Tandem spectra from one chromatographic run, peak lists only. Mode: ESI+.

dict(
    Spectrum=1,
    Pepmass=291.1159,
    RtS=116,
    Mz=[119.048, 123.044, 139.039, 140.043, 147.044, 151.036, 165.055, 169.051, 179.073, 207.066, 249.077, 273.077],
    y=[6, 29, 100, 15, 10, 7, 23, 5, 3, 16, 4, 7]
)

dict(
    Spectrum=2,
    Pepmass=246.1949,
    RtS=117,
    Mz=[115.049, 137.020, 145.109, 153.091, 172.977, 177.032, 184.098, 185.106, 187.096, 189.103, 192.032, 198.144, 199.009, 201.045, 209.050, 213.080, 214.155, 215.819],
    y=[11, 9, 9, 9, 11, 10, 11, 10, 100, 11, 9, 14, 11, 10, 10, 11, 13, 14]
)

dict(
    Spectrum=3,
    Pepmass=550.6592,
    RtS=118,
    Mz=[213.100, 227.114, 253.158, 265.159, 271.098, 291.088, 297.153, 328.144, 337.101, 337.157, 338.103, 366.145, 450.695, 470.259, 507.616, 514.228, 544.595, 545.273],
    y=[71, 84, 54, 55, 100, 55, 50, 93, 96, 82, 61, 84, 50, 64, 52, 86, 82, 54]
)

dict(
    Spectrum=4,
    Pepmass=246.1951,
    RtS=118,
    Mz=[120.039, 123.044, 123.114, 129.100, 144.103, 151.080, 153.017, 174.027, 176.934, 184.109, 187.097, 188.100, 203.042, 204.042, 214.161, 225.178, 226.122, 229.202],
    y=[5, 5, 5, 11, 13, 6, 5, 6, 5, 7, 100, 19, 6, 6, 5, 5, 5, 5]
)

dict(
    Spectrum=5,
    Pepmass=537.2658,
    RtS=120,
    Mz=[151.036, 224.099, 225.109, 263.037, 273.032, 288.090, 303.086, 337.103, 338.109, 357.148, 358.167, 365.133, 366.146, 445.128, 470.885, 486.922, 525.377, 534.614],
    y=[8, 8, 24, 8, 8, 8, 9, 100, 20, 10, 8, 22, 17, 8, 8, 10, 8, 8]
)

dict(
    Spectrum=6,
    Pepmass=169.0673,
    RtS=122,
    Mz=[95.012, 109.029, 109.063, 110.034, 111.007, 112.009, 123.059, 124.014, 126.031, 127.032, 138.044, 139.075, 141.054, 142.058, 145.054, 150.062, 151.075, 154.022],
    y=[7, 17, 11, 10, 19, 11, 8, 8, 55, 7, 8, 10, 100, 11, 7, 8, 9, 8]
)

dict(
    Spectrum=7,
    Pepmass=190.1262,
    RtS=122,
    Mz=[98.971, 118.087, 123.055, 129.091, 131.998, 133.066, 142.055, 143.038, 144.029, 144.102, 144.992, 145.106, 146.107, 156.039, 170.058, 172.098, 172.128, 188.069],
    y=[5, 15, 6, 7, 7, 5, 5, 5, 6, 100, 6, 8, 6, 7, 6, 8, 8, 6]
)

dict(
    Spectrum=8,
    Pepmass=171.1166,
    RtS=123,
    Mz=[109.028, 111.008, 111.043, 112.044, 115.985, 123.084, 125.061, 126.032, 127.075, 127.111, 139.024, 141.054, 142.058, 144.101, 147.045, 151.041, 155.110, 169.049],
    y=[16, 14, 16, 6, 6, 6, 8, 13, 7, 9, 6, 58, 10, 9, 7, 8, 6, 100]
)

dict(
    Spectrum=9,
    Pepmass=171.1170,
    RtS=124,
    Mz=[109.028, 110.035, 111.007, 111.044, 113.052, 123.046, 125.061, 126.029, 126.066, 127.077, 135.116, 139.035, 141.054, 142.029, 142.057, 151.038, 153.096, 169.050],
    y=[9, 15, 18, 11, 8, 8, 12, 31, 9, 9, 8, 11, 100, 9, 11, 15, 13, 83]
)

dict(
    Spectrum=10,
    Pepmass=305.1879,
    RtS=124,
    Mz=[92.047, 94.065, 105.037, 122.037, 136.072, 137.061, 138.063, 155.060, 167.112, 175.080, 201.034, 222.086, 224.138, 242.130, 264.044, 271.102, 273.114, 286.166],
    y=[6, 5, 10, 28, 6, 100, 14, 6, 6, 6, 6, 6, 6, 6, 6, 9, 6, 6]
)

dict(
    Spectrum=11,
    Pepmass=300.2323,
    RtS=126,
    Mz=[94.040, 122.036, 132.106, 133.086, 134.089, 137.059, 138.067, 163.030, 177.112, 195.122, 207.020, 236.076, 239.147, 245.123, 258.252, 283.175, 284.180, 285.179],
    y=[6, 7, 5, 50, 5, 54, 5, 4, 25, 10, 4, 5, 13, 6, 6, 100, 18, 9]
)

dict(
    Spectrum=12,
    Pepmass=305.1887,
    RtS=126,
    Mz=[94.041, 122.036, 123.039, 137.060, 138.063, 152.059, 153.070, 197.061],
    y=[5, 8, 4, 100, 6, 4, 4, 3]
)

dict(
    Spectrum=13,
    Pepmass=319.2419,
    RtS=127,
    Mz=[171.099, 172.101],
    y=[100, 13]
)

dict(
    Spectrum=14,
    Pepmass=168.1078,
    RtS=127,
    Mz=[95.047, 111.010, 111.046, 117.090, 118.096, 121.049, 122.106, 123.046, 123.081, 131.104, 132.060, 138.025, 141.063, 149.117, 150.048, 150.065, 150.120, 152.013],
    y=[9, 9, 9, 33, 10, 9, 10, 15, 9, 29, 16, 9, 9, 100, 9, 9, 25, 10]
)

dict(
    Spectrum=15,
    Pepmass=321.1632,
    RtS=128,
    Mz=[91.859, 120.086, 156.079, 171.100, 172.103, 319.137],
    y=[3, 4, 4, 100, 16, 30]
)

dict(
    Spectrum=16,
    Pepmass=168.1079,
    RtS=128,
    Mz=[91.054, 107.090, 109.064, 112.047, 117.090, 124.116, 125.984, 131.082, 131.107, 139.052, 141.064, 142.055, 149.095, 149.117, 150.123, 151.073, 152.037, 157.057],
    y=[9, 9, 15, 9, 13, 10, 9, 9, 34, 11, 9, 11, 10, 100, 12, 10, 10, 9]
)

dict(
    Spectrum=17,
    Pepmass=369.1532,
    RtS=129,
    Mz=[110.070, 153.103, 171.097, 172.099, 185.076, 223.094, 241.110, 245.000, 257.083, 271.146, 284.085, 285.289, 324.200, 328.204, 349.126, 353.146, 366.145, 367.142],
    y=[79, 34, 78, 38, 62, 46, 37, 35, 47, 34, 38, 38, 100, 40, 59, 35, 51, 68]
)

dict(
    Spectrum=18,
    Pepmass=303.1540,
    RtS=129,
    Mz=[94.040, 122.037, 123.039, 137.060, 138.063, 149.058, 151.072, 152.063, 153.068, 181.065, 213.086, 241.083, 273.112, 285.109],
    y=[4, 7, 4, 100, 11, 3, 4, 5, 3, 4, 3, 4, 8, 4]
)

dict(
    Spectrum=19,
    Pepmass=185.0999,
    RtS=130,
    Mz=[95.013, 110.037, 111.045, 123.045, 123.080, 125.059, 127.038, 127.073, 133.065, 139.038, 141.094, 147.080, 153.054, 154.061, 155.068, 159.970, 165.088, 170.057],
    y=[5, 6, 6, 5, 5, 27, 3, 4, 4, 5, 4, 3, 100, 57, 4, 3, 5, 14]
)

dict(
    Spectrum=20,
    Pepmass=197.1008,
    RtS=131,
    Mz=[108.022, 111.039, 125.025, 125.060, 133.097, 135.040, 135.942, 137.062, 144.041, 149.063, 151.038, 151.074, 152.043, 153.092, 163.079, 175.061, 179.071, 181.084],
    y=[13, 8, 11, 32, 8, 13, 9, 23, 8, 8, 100, 9, 22, 8, 9, 11, 30, 19]
)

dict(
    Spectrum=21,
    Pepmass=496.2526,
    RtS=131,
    Mz=[125.059, 153.056, 154.062, 185.080, 186.084, 209.043, 227.087, 233.076, 239.113, 251.126, 258.098, 263.091, 281.107, 311.122, 347.138, 378.185, 430.143, 493.842],
    y=[14, 32, 22, 100, 21, 13, 14, 11, 13, 14, 10, 15, 14, 10, 16, 11, 14, 11]
)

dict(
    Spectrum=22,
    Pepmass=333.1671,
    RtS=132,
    Mz=[105.032, 122.036, 137.059, 149.060, 150.069, 152.064, 157.060, 163.078, 167.069, 188.071, 205.098, 271.096, 283.095, 291.084, 303.125, 304.124, 315.121, 331.215],
    y=[27, 22, 63, 100, 11, 9, 10, 8, 97, 14, 10, 9, 14, 8, 10, 7, 9, 7]
)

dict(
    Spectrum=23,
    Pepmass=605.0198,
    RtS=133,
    Mz=[165.058, 182.081, 184.071, 227.106, 280.130, 309.141, 337.108, 365.135, 365.659, 414.246, 485.737, 512.244, 544.611, 544.921, 598.956, 599.299, 599.633, 599.948],
    y=[40, 71, 45, 41, 34, 35, 49, 100, 62, 38, 41, 38, 59, 46, 43, 58, 42, 36]
)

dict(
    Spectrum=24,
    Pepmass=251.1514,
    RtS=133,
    Mz=[121.036, 131.054, 147.983, 149.132, 155.053, 167.071, 175.056, 178.078, 179.000, 186.029, 193.006, 195.094, 207.029, 207.063, 208.103, 233.079, 234.116, 235.094],
    y=[61, 77, 64, 68, 77, 68, 100, 71, 68, 71, 64, 64, 74, 74, 68, 71, 64, 64]
)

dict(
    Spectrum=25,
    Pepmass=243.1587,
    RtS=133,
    Mz=[103.058, 111.050, 121.108, 123.077, 129.067, 131.091, 132.104, 167.069, 167.107, 169.120, 181.036, 181.090, 197.130, 198.129, 199.180, 202.092, 209.116, 225.079],
    y=[8, 6, 7, 7, 17, 6, 30, 9, 14, 6, 6, 6, 100, 10, 8, 6, 9, 11]
)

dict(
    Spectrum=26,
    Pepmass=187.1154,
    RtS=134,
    Mz=[95.012, 95.048, 99.044, 105.069, 108.028, 110.038, 111.047, 111.085, 112.049, 123.079, 124.084, 125.060, 127.093, 151.075, 152.079, 153.055, 154.062, 185.082],
    y=[14, 9, 7, 8, 8, 13, 17, 8, 7, 38, 8, 27, 8, 22, 10, 100, 46, 61]
)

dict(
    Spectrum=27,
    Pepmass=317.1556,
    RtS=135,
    Mz=[105.032, 149.060, 150.064, 167.071, 182.056, 185.081, 194.057, 195.063, 197.082, 198.084, 209.081, 219.102, 227.092, 235.096, 251.092, 263.090, 264.093, 281.101],
    y=[13, 61, 14, 23, 12, 17, 70, 24, 48, 12, 100, 12, 55, 12, 39, 48, 11, 34]
)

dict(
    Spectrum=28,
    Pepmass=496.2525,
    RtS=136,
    Mz=[115.038, 125.059, 133.047, 153.056, 154.063, 178.059, 185.081, 186.084, 209.082, 227.090, 263.090, 281.103, 299.113, 311.110, 317.122, 337.102, 347.133, 453.132],
    y=[18, 16, 13, 19, 23, 13, 100, 22, 43, 36, 17, 31, 23, 19, 23, 12, 30, 14]
)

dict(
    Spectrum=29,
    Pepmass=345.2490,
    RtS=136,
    Mz=[105.034, 125.058, 133.086, 153.059, 163.075, 164.078, 177.113, 185.080, 187.106, 195.123, 211.076, 215.100, 221.136, 239.150, 275.103, 283.176, 327.202, 328.205],
    y=[13, 5, 34, 5, 32, 8, 22, 19, 14, 5, 7, 5, 6, 8, 6, 6, 100, 16]
)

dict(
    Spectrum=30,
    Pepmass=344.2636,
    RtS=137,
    Mz=[105.033, 133.086, 163.075, 177.112, 221.138, 239.149, 283.175, 327.202, 328.205],
    y=[5, 40, 23, 26, 7, 6, 6, 100, 13]
)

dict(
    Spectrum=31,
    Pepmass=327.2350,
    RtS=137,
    Mz=[131.072, 133.086, 134.087, 177.112, 178.114, 195.128, 221.138, 222.147, 229.070, 239.150, 259.066, 279.041, 283.173, 284.189, 285.277, 313.138, 325.221],
    y=[5, 100, 4, 35, 7, 5, 11, 5, 3, 10, 3, 4, 11, 3, 3, 5, 3]
)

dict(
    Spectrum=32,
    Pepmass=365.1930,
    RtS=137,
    Mz=[91.052, 129.106, 132.113, 156.087, 157.052, 157.134, 192.073, 201.042, 231.112, 248.153, 261.160, 294.172, 300.173, 326.693, 327.189, 328.118, 343.200, 363.164],
    y=[9, 10, 9, 11, 9, 11, 11, 9, 11, 11, 10, 11, 11, 11, 10, 10, 9, 100]
)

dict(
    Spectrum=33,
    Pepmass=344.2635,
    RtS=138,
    Mz=[105.033, 133.086, 163.076, 177.112, 178.116, 221.138, 239.148, 283.176, 327.202, 328.205],
    y=[4, 40, 22, 27, 3, 6, 5, 6, 100, 12]
)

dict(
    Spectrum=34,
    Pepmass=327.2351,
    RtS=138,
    Mz=[133.086, 134.088, 136.075, 173.052, 177.111, 196.134, 214.041, 221.139, 229.155, 239.149, 251.143, 256.121, 283.175, 284.170, 285.275, 307.129, 311.173, 325.146],
    y=[100, 17, 8, 8, 50, 6, 7, 13, 6, 15, 6, 6, 13, 11, 10, 9, 8, 8]
)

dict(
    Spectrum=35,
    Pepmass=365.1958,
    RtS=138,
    Mz=[129.102, 132.971, 139.071, 143.116, 143.972, 144.122, 165.085, 171.101, 203.939, 245.093, 255.091, 278.141, 285.158, 305.157, 317.296, 336.081, 357.136, 363.162],
    y=[4, 4, 5, 6, 4, 9, 5, 4, 5, 7, 5, 5, 5, 6, 5, 4, 5, 100]
)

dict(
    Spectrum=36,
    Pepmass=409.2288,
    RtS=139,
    Mz=[110.075, 123.077, 129.100, 193.083, 226.148, 232.058, 261.110, 264.157, 265.121, 268.097, 295.049, 295.107, 303.036, 322.035, 351.053, 368.291, 394.188, 407.188],
    y=[62, 57, 100, 73, 62, 59, 73, 65, 59, 65, 62, 62, 62, 62, 70, 78, 59, 97]
)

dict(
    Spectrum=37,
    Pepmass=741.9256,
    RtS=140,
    Mz=[178.084, 249.119, 258.115, 267.123, 286.117, 297.130, 325.134, 343.138, 365.132, 367.153, 382.150, 383.149, 416.211, 513.253, 549.248, 629.753, 645.077, 733.857],
    y=[43, 44, 43, 62, 48, 46, 44, 54, 100, 59, 57, 54, 54, 56, 64, 44, 44, 46]
)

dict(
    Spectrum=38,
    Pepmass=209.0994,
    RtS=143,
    Mz=[95.083, 105.034, 109.099, 123.079, 132.039, 149.058, 149.098, 151.075, 151.111, 153.049, 153.090, 161.133, 165.129, 166.142, 180.066, 189.125, 207.098, 207.135],
    y=[30, 36, 33, 58, 30, 78, 53, 49, 33, 33, 34, 38, 33, 28, 28, 35, 90, 100]
)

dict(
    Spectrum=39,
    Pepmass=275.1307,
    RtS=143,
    Mz=[116.046, 117.059, 128.060, 129.070, 130.064, 155.067, 156.081, 159.092, 160.090, 167.077, 184.075, 199.046, 202.086, 203.091, 212.077, 223.131, 240.066, 258.074],
    y=[9, 9, 15, 23, 11, 12, 36, 48, 8, 7, 15, 7, 100, 14, 7, 9, 7, 21]
)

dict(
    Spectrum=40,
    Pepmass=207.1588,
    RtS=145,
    Mz=[109.060, 110.040, 113.960, 123.079, 133.099, 147.049, 149.099, 151.117, 161.065, 174.071, 177.053, 178.998, 182.905, 183.078, 184.082, 185.070, 189.065, 205.091],
    y=[4, 4, 4, 7, 4, 4, 4, 5, 9, 4, 4, 5, 4, 12, 4, 5, 5, 100]
)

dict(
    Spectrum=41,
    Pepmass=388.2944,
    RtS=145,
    Mz=[133.086, 177.113, 221.139, 265.164, 283.175, 327.202, 371.228, 372.230],
    y=[42, 26, 7, 4, 5, 5, 100, 17]
)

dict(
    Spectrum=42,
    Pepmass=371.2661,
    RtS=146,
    Mz=[89.063, 131.073, 133.086, 134.089, 161.124, 177.112, 178.117, 219.130, 221.137, 222.143, 239.146, 263.095, 283.175, 327.200, 353.206],
    y=[3, 5, 100, 9, 3, 46, 3, 4, 17, 4, 6, 3, 7, 12, 4]
)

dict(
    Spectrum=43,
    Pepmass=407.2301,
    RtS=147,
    Mz=[195.135, 197.070, 203.069, 205.051, 223.073, 223.124, 231.060, 267.069, 271.123, 293.143, 298.083, 313.159, 330.698, 349.182, 381.133, 385.700, 391.225, 405.165],
    y=[52, 52, 54, 60, 54, 56, 52, 56, 58, 56, 54, 56, 52, 56, 56, 54, 71, 100]
)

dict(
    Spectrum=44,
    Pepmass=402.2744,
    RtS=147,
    Mz=[103.038, 133.085, 144.100, 147.066, 148.068, 163.036, 177.074, 207.120, 221.130, 335.232, 339.201, 341.183, 348.213, 367.200, 369.131, 371.200, 385.205, 386.208],
    y=[17, 24, 8, 9, 9, 8, 9, 11, 10, 9, 20, 15, 9, 15, 10, 9, 100, 18]
)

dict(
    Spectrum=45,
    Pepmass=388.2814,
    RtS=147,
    Mz=[110.072, 129.099, 133.088, 161.137, 163.109, 177.114, 186.124, 189.078, 215.097, 239.160, 283.172, 325.074, 361.206, 371.228, 372.228, 373.222, 377.733, 386.217],
    y=[9, 15, 19, 9, 9, 26, 16, 9, 12, 9, 12, 11, 10, 100, 20, 12, 9, 12]
)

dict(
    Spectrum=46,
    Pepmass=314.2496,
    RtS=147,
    Mz=[94.042, 103.073, 105.033, 107.070, 149.059, 150.061, 151.083, 174.103, 177.140, 224.155, 228.054, 235.124, 251.084, 262.070, 275.106, 295.155, 297.194, 311.122],
    y=[6, 7, 50, 7, 100, 12, 6, 7, 7, 7, 7, 6, 12, 6, 7, 9, 9, 6]
)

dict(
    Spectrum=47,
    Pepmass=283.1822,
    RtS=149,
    Mz=[107.045, 111.081, 123.080, 127.070, 147.116, 153.096, 165.093, 173.057, 173.165, 185.095, 200.102, 202.104, 251.093, 260.056, 265.138, 265.904, 266.144, 281.135],
    y=[13, 14, 17, 14, 13, 12, 13, 13, 13, 20, 14, 12, 17, 20, 39, 13, 14, 100]
)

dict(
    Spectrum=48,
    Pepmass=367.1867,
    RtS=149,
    Mz=[106.043, 121.039, 182.075, 186.067, 198.113, 200.983, 207.067, 242.089, 259.079, 270.191, 272.067, 280.088, 295.189, 298.079, 309.140, 349.139, 350.140, 365.136],
    y=[4, 22, 4, 4, 3, 4, 6, 4, 4, 3, 3, 3, 3, 3, 3, 27, 11, 100]
)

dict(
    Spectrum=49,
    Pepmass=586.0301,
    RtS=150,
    Mz=[129.101, 134.044, 161.056, 187.114, 189.088, 244.126, 265.140, 281.110, 281.138, 283.154, 323.139, 337.105, 365.137, 369.115, 411.231, 515.891, 530.603, 583.295],
    y=[47, 45, 38, 42, 46, 37, 47, 38, 40, 100, 67, 80, 37, 40, 38, 37, 37, 37]
)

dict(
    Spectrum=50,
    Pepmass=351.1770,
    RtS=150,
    Mz=[110.034, 127.057, 133.097, 150.021, 187.115, 201.051, 206.120, 207.134, 220.172, 221.138, 225.064, 226.016, 227.175, 257.082, 271.149, 297.067, 299.082, 349.175],
    y=[86, 75, 79, 100, 82, 75, 79, 89, 79, 75, 82, 79, 79, 75, 86, 86, 79, 82]
)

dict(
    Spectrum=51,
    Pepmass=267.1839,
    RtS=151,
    Mz=[117.073, 126.090, 128.058, 131.084, 143.093, 149.059, 185.100, 191.106, 193.134, 197.023, 205.122, 209.116, 211.099, 219.097, 220.128, 224.111, 265.106, 265.140],
    y=[52, 70, 44, 44, 46, 48, 48, 57, 69, 46, 56, 48, 50, 50, 52, 46, 82, 100]
)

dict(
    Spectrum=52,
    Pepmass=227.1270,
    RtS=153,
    Mz=[109.102, 145.016, 148.058, 152.064, 163.032, 169.091, 186.962, 189.042, 193.082, 193.119, 206.080, 207.053, 207.099, 209.050, 209.153, 211.136, 225.113, 225.146],
    y=[16, 23, 14, 15, 18, 19, 17, 20, 15, 16, 13, 16, 18, 16, 18, 28, 100, 15]
)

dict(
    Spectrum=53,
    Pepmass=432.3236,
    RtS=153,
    Mz=[133.087, 134.088, 177.112, 221.138, 265.165, 283.177, 327.199, 353.216, 371.227, 415.255, 416.257],
    y=[32, 5, 18, 7, 6, 6, 6, 7, 4, 100, 19]
)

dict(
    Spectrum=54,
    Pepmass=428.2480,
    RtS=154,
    Mz=[104.107, 120.081, 123.132, 124.998, 133.083, 147.062, 148.043, 153.024, 177.113, 184.075, 197.973, 225.115, 323.194, 371.215, 383.231, 405.430, 410.190, 415.257],
    y=[33, 44, 34, 83, 66, 37, 33, 33, 100, 40, 40, 39, 35, 33, 37, 34, 37, 98]
)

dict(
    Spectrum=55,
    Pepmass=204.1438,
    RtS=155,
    Mz=[121.103, 126.972, 132.101, 135.083, 138.102, 142.051, 143.108, 145.112, 149.071, 158.118, 159.124, 163.935, 165.065, 168.044, 169.095, 182.051, 194.093, 202.177],
    y=[6, 6, 17, 7, 6, 8, 42, 6, 7, 100, 19, 6, 8, 7, 6, 7, 8, 15]
)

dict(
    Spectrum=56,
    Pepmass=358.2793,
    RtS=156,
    Mz=[105.034, 110.069, 115.051, 122.095, 132.099, 147.099, 153.056, 163.075, 164.078, 212.114, 213.164, 215.090, 228.100, 250.077, 257.121, 341.216, 342.223, 356.204],
    y=[33, 6, 9, 11, 7, 12, 6, 100, 11, 7, 8, 7, 9, 7, 7, 15, 9, 8]
)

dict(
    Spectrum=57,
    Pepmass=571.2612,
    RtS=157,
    Mz=[140.046, 181.050, 182.054, 199.063, 211.099, 214.021, 231.062, 239.086, 241.076, 283.082, 283.151, 319.115, 337.102, 337.128, 343.104, 344.105, 355.137, 387.135],
    y=[12, 100, 7, 6, 6, 6, 10, 11, 6, 13, 7, 12, 13, 20, 26, 6, 7, 12]
)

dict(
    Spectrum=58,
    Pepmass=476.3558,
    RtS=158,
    Mz=[133.086, 177.112, 221.138, 265.163, 309.191, 371.228, 415.252, 459.280, 460.284, 461.284],
    y=[20, 21, 8, 5, 4, 5, 4, 100, 18, 6]
)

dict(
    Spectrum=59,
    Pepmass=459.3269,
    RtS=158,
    Mz=[131.071, 133.086, 134.087, 175.096, 177.112, 178.116, 221.136, 223.154, 239.149, 265.164, 283.173, 309.190, 327.198, 328.206, 353.215, 371.228, 415.254, 416.252],
    y=[9, 100, 10, 7, 78, 10, 28, 6, 8, 10, 7, 8, 11, 5, 5, 9, 10, 6]
)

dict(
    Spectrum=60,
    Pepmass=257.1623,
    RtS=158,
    Mz=[111.082, 142.071, 144.093, 147.036, 156.104, 158.045, 163.079, 181.124, 196.106, 199.180, 204.073, 221.160, 227.103, 228.826, 239.124, 240.890, 241.150, 255.120],
    y=[73, 56, 58, 64, 60, 73, 62, 87, 87, 56, 100, 67, 64, 62, 58, 60, 58, 82]
)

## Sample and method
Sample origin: Homo sapiens
Instrument: maXis
Material: skin swab
Title: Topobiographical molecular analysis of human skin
